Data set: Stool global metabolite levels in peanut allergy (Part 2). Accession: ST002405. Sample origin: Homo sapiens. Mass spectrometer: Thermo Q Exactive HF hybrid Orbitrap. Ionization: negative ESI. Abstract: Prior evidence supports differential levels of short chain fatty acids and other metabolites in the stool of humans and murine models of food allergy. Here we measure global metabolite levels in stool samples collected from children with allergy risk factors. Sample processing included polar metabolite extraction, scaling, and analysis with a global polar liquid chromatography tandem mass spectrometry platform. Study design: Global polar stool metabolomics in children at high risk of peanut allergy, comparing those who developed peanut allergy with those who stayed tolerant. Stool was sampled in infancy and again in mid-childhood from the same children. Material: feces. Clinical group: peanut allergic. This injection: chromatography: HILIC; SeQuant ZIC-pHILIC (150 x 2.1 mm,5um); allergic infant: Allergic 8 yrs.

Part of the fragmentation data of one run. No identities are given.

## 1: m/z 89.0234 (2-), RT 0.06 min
50.3885;1
65.0922;1
67.3936;1
69.6710;1
70.7021;1
71.0126;3
73.6113;1
76.4781;1
83.4971;1
83.5826;1
83.5880;1
86.3710;1
87.0080;2
87.4232;1
89.0235;100
91.7311;1
102.9399;1
107.8890;1

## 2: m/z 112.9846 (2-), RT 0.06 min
68.9947;100
112.9846;9

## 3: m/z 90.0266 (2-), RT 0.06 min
52.8942;3
70.6955;2
79.5578;4
79.6060;3
90.0268;100
104.4989;2
107.8844;3

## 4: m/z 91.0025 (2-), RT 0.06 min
58.9369;8
59.0126;33
74.9898;100
76.3253;9
79.6371;9
79.7545;10
83.2865;9
83.4529;11
93.0003;55
96.0107;11
96.2276;9
107.8788;12

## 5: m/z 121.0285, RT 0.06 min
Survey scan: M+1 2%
83.9354;1
84.0027;1
84.0301;1
84.0360;1
87.8814;1
87.9593;1
87.9880;1
87.9942;1
93.0334;1
121.0287;100

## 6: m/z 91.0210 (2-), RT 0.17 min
59.0128;13
59.9662;11
74.9898;100
75.9613;4
91.0212;21
93.0004;73

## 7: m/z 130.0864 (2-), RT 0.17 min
72.2764;1
72.7358;1
75.9735;1
76.0263;1
76.1383;1
77.9430;1
83.0055;1
83.0751;1
83.1348;1
83.1851;2
83.2139;1
86.3612;1
91.2919;1
91.9183;2
95.8116;1
103.3746;1
121.2980;1
121.7863;1
130.0866;100

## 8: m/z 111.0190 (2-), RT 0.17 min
51.5881;3
54.1302;4
58.4386;3
75.9091;3
76.0681;3
79.4020;3
79.4940;3
82.9563;3
90.9762;3
106.2588;3
107.8837;4
111.0191;100

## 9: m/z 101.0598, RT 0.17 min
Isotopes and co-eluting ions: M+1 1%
56.9321;2
56.9948;21
60.9919;13
73.0284;2
101.0599;100

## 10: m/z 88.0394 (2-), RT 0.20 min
56.9348;2
61.9862;2
64.0408;2
67.4922;2
67.5127;3
70.2965;2
70.3519;3
70.4251;2
73.4268;3
75.5074;2
76.5801;3
80.0437;3
80.1032;3
83.7361;2
83.8195;3
88.0394;100
96.2297;4
96.6543;2
104.0898;2

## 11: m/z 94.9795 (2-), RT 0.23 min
76.9690;100
94.9797;45

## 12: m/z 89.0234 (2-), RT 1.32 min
54.1277;1
59.9774;1
71.0125;1
74.8883;1
77.9430;2
85.9633;1
86.3653;1
87.0076;2
89.0235;100
96.2292;1
100.5994;1
100.6617;1

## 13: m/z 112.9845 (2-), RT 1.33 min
68.9947;100
112.9848;8

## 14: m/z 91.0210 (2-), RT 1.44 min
59.9662;11
74.9898;100
75.9614;5
91.0211;18
93.0004;70

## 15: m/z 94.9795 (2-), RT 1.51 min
76.9690;100
94.9797;44

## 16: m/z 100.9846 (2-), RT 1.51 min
52.4364;6
56.9948;100
60.9921;62
66.6660;6
69.4641;6
69.6100;5
69.6143;5
71.3348;5
75.5706;6
75.5750;7
75.5953;6
75.7807;6
75.8040;5
79.0396;5
82.5901;6
82.8570;6
82.8623;6
86.3614;7
86.5314;8
102.7804;6
105.8759;5
107.8764;7
116.8112;6

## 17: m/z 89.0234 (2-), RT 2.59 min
63.0525;1
64.4207;2
70.7020;2
71.0126;2
74.7096;1
74.8513;2
75.0091;1
78.0650;1
78.3342;1
81.7432;1
81.8907;1
81.8962;2
86.3701;1
89.0235;100
94.1238;1
96.2334;2
99.5787;1
107.8879;2

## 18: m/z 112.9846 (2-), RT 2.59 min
68.9947;100
112.9841;6

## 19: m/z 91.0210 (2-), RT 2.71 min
59.9663;11
74.9897;100
91.0211;19
93.0004;72

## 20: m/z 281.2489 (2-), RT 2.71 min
281.2169;3
281.2489;100

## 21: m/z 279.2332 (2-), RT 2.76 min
279.2333;100

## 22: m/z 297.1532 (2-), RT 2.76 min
79.9562;3
119.0494;7
183.0118;44
197.0277;2
297.1538;100

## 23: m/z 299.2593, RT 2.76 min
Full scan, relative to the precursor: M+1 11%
185.0079;1
299.2597;100

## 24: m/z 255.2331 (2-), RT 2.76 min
255.1332;1
255.1967;12
255.2332;100
255.6979;1

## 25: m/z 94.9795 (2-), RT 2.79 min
76.9690;100
94.9797;43

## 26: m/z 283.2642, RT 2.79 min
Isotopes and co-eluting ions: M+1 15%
183.0116;2
267.0804;1
283.2643;100

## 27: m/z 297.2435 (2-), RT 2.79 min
79.9563;4
119.0493;8
183.0118;48
197.0275;2
297.2436;100

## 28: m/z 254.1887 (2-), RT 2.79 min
59.0128;1
96.9591;1
254.1894;100

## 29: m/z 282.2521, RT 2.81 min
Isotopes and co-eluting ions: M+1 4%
282.1397;3
282.2204;10
282.2524;100
282.7217;1

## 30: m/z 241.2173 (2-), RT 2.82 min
241.1815;12
241.2176;100
241.6821;1
